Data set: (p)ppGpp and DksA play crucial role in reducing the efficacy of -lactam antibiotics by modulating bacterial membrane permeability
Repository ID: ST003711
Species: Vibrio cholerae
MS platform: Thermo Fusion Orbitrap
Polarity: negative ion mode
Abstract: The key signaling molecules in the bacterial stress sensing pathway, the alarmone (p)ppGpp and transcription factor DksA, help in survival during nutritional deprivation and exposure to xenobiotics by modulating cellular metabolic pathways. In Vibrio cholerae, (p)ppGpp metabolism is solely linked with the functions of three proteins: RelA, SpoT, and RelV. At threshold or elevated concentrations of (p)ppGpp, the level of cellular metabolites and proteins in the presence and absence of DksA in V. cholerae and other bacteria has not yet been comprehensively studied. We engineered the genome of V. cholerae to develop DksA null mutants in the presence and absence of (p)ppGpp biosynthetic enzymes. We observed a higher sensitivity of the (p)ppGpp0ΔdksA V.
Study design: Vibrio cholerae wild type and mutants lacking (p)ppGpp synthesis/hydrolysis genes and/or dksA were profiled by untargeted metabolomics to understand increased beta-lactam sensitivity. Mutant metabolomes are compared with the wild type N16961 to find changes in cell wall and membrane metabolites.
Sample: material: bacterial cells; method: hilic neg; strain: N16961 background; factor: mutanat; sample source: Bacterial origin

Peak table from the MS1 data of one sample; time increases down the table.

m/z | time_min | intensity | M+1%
230.840 | 6.82 | 6.0e3 | -
110.025 | 6.82 | 5.8e3 | -
127.040 | 6.82 | 5.7e3 | -
102.957 | 6.82 | 5.7e3 | -
122.033 | 6.82 | 5.5e3 | -
470.842 | 6.82 | 5.4e3 | -
231.135 | 6.85 | 2.6e4 | -
388.838 | 6.85 | 2.1e4 | -
273.032 | 6.85 | 1.4e4 | -
174.992 | 6.85 | 1.3e4 | -
486.815 | 6.85 | 1.1e4 | -
390.836 | 6.85 | 9.0e3 | -
94.980 | 6.85 | 8.9e3 | -
256.882 | 6.85 | 7.8e3 | -
140.986 | 6.85 | 6.8e3 | -
494.886 | 6.85 | 6.6e3 | -
562.746 | 6.85 | 6.5e3 | -
524.772 | 6.85 | 6.1e3 | -
480.742 | 6.85 | 6.0e3 | -
622.749 | 6.85 | 5.4e3 | -
608.837 | 6.85 | 5.2e3 | -
220.887 | 6.85 | 5.0e3 | -
156.001 | 6.85 | 4.8e3 | -
99.006 | 6.88 | 2.4e4 | -
118.969 | 6.88 | 2.2e4 | -
178.843 | 6.88 | 1.5e4 | -
185.118 | 6.88 | 1.4e4 | -
282.252 | 6.88 | 7.8e3 | -
366.856 | 6.88 | 7.6e3 | -
462.771 | 6.88 | 7.2e3 | -
298.932 | 6.88 | 5.8e3 | -
434.865 | 6.88 | 5.7e3 | -
177.092 | 6.88 | 5.3e3 | -
270.916 | 6.88 | 5.2e3 | -
251.071 | 6.88 | 5.1e3 | -
384.763 | 6.88 | 4.9e3 | -
227.044 | 6.90 | 2.7e4 | -
763.192 | 6.90 | 1.6e4 | -
176.843 | 6.90 | 1.5e4 | -
215.140 | 6.90 | 9.8e3 | -
246.814 | 6.90 | 8.4e3 | -
242.985 | 6.90 | 8.3e3 | -
92.025 | 6.90 | 6.0e3 | -
119.025 | 6.90 | 5.9e3 | -
586.790 | 6.90 | 5.7e3 | -
118.041 | 6.90 | 5.2e3 | -
167.983 | 6.90 | 5.2e3 | -
173.118 | 6.90 | 5.0e3 | -
201.026 | 6.93 | 2.6e4 | -
823.214 | 6.93 | 1.3e4 | -
91.030 | 6.93 | 1.1e4 | -
180.840 | 6.93 | 8.7e3 | -
354.860 | 6.93 | 7.4e3 | -
172.958 | 6.93 | 6.1e3 | -
143.991 | 6.93 | 5.8e3 | -
368.893 | 6.93 | 5.5e3 | -
526.769 | 6.93 | 5.1e3 | -
262.846 | 6.93 | 4.8e3 | -
134.926 | 6.96 | 1.4e4 | -
228.848 | 6.96 | 1.2e4 | -
502.790 | 6.96 | 1.2e4 | -
344.791 | 6.96 | 1.1e4 | -
236.919 | 6.96 | 1.1e4 | -
247.049 | 6.96 | 9.0e3 | -
504.787 | 6.96 | 8.0e3 | -
600.767 | 6.96 | 7.5e3 | -
160.911 | 6.96 | 7.4e3 | -
158.912 | 6.96 | 6.2e3 | -
93.009 | 6.96 | 5.1e3 | -
387.275 | 6.96 | 4.9e3 | -
270.859 | 6.99 | 3.4e4 | -
334.838 | 6.99 | 2.6e4 | -
236.861 | 6.99 | 2.2e4 | -
160.949 | 6.99 | 1.9e4 | -
370.833 | 6.99 | 1.7e4 | -
272.856 | 6.99 | 1.6e4 | -
116.959 | 6.99 | 1.4e4 | -
326.825 | 6.99 | 1.1e4 | -
424.802 | 6.99 | 8.9e3 | -
435.270 | 6.99 | 7.9e3 | -
136.040 | 6.99 | 6.3e3 | -
298.881 | 6.99 | 6.1e3 | -
252.893 | 7.02 | 5.4e4 | -
350.870 | 7.02 | 4.6e4 | -
394.860 | 7.02 | 3.8e4 | -
296.882 | 7.02 | 3.3e4 | -
448.847 | 7.02 | 2.6e4 | -
432.815 | 7.02 | 2.0e4 | -
254.891 | 7.02 | 1.6e4 | -
224.166 | 7.02 | 1.4e4 | -
628.769 | 7.02 | 1.3e4 | -
468.810 | 7.02 | 1.3e4 | -
530.793 | 7.02 | 1.2e4 | -
396.858 | 7.02 | 1.2e4 | -
316.864 | 7.02 | 9.6e3 | -
370.815 | 7.02 | 8.1e3 | -
722.788 | 7.02 | 7.2e3 | -
314.980 | 7.02 | 6.4e3 | -
280.888 | 7.05 | 5.3e4 | -
286.890 | 7.05 | 3.6e4 | -
492.837 | 7.05 | 3.0e4 | -
482.844 | 7.05 | 2.9e4 | -
827.268 | 7.05 | 2.4e4 | -
688.791 | 7.05 | 2.4e4 | -
564.790 | 7.05 | 2.0e4 | -
546.824 | 7.05 | 1.8e4 | -
644.801 | 7.05 | 1.5e4 | -
566.788 | 7.05 | 1.4e4 | -
288.887 | 7.05 | 1.3e4 | -
282.886 | 7.05 | 1.3e4 | -
478.840 | 7.05 | 1.3e4 | -
352.868 | 7.05 | 1.2e4 | -
450.845 | 7.05 | 1.1e4 | -
336.854 | 7.05 | 1.0e4 | -
646.797 | 7.05 | 9.8e3 | -
264.961 | 7.05 | 7.9e3 | -
434.831 | 7.05 | 7.8e3 | -
550.775 | 7.05 | 7.4e3 | -
370.851 | 7.05 | 6.8e3 | -
576.798 | 7.05 | 6.8e3 | -
157.052 | 7.05 | 5.4e3 | -
100.964 | 7.05 | 5.1e3 | -
492.855 | 7.08 | 6.0e4 | -
574.819 | 7.08 | 5.9e4 | -
378.865 | 7.08 | 5.7e4 | -
328.901 | 7.08 | 5.6e4 | -
114.980 | 7.08 | 5.5e4 | -
438.904 | 7.08 | 5.4e4 | -
452.901 | 7.08 | 5.4e4 | -
550.879 | 7.08 | 5.1e4 | -
324.914 | 7.08 | 3.7e4 | -
396.894 | 7.08 | 3.2e4 | -
384.867 | 7.08 | 3.1e4 | -
139.975 | 7.08 | 3.1e4 | -
356.941 | 7.08 | 3.0e4 | -
242.950 | 7.08 | 3.0e4 | -
298.917 | 7.08 | 2.8e4 | -
674.794 | 7.08 | 2.6e4 | -
526.834 | 7.08 | 2.3e4 | -
156.468 | 7.08 | 2.1e4 | -
118.931 | 7.08 | 2.1e4 | -
157.516 | 7.08 | 2.0e4 | -
484.842 | 7.08 | 1.9e4 | -
230.923 | 7.08 | 1.8e4 | -
624.811 | 7.08 | 1.4e4 | -
662.767 | 7.08 | 1.4e4 | -
510.884 | 7.08 | 1.4e4 | -
143.970 | 7.08 | 1.4e4 | -
212.957 | 7.08 | 1.4e4 | -
134.944 | 7.08 | 1.3e4 | -
528.832 | 7.08 | 1.0e4 | -
396.876 | 7.08 | 8.8e3 | -
626.809 | 7.08 | 7.4e3 | -
582.819 | 7.08 | 6.4e3 | -
160.968 | 7.08 | 6.1e3 | -
468.828 | 7.08 | 6.1e3 | -
610.795 | 7.08 | 5.6e3 | -
156.966 | 7.11 | 5.4e4 | -
157.009 | 7.11 | 3.2e4 | -
157.014 | 7.11 | 3.2e4 | -
428.875 | 7.11 | 2.1e4 | -
156.470 | 7.11 | 1.6e4 | -
156.874 | 7.11 | 9.4e3 | -
120.928 | 7.11 | 8.5e3 | -
280.945 | 7.14 | 5.8e4 | -
179.038 | 7.14 | 5.5e4 | -
119.017 | 7.14 | 5.1e4 | -
428.977 | 7.17 | 4.6e4 | -
716.998 | 7.20 | 5.3e4 | -
942.942 | 7.20 | 3.4e4 | -
238.968 | 7.20 | 2.1e4 | -
143.991 | 7.20 | 2.1e4 | -
102.957 | 7.23 | 4.2e4 | -
142.996 | 7.26 | 5.4e4 | -
260.976 | 7.26 | 3.8e4 | -
402.974 | 7.26 | 3.2e4 | -
84.991 | 7.26 | 3.1e4 | -
225.111 | 7.26 | 3.1e4 | -
579.967 | 7.26 | 2.7e4 | -
446.964 | 7.29 | 5.5e4 | -
567.986 | 7.29 | 5.3e4 | -
796.958 | 7.29 | 5.2e4 | -
446.982 | 7.29 | 5.1e4 | -
647.973 | 7.29 | 5.1e4 | -
884.957 | 7.29 | 4.9e4 | -
632.952 | 7.29 | 4.6e4 | -
320.971 | 7.29 | 4.4e4 | -
550.949 | 7.29 | 4.0e4 | -
682.974 | 7.29 | 3.9e4 | -
565.969 | 7.29 | 3.3e4 | -
685.976 | 7.29 | 3.2e4 | -
528.967 | 7.29 | 2.8e4 | -
430.969 | 7.29 | 2.8e4 | -
658.976 | 7.29 | 2.1e4 | -
484.978 | 7.29 | 2.1e4 | -
599.961 | 7.29 | 1.9e4 | -
127.018 | 7.29 | 1.9e4 | -
140.574 | 7.32 | 6.0e4 | -
364.961 | 7.32 | 5.0e4 | -
669.982 | 7.32 | 2.7e4 | -
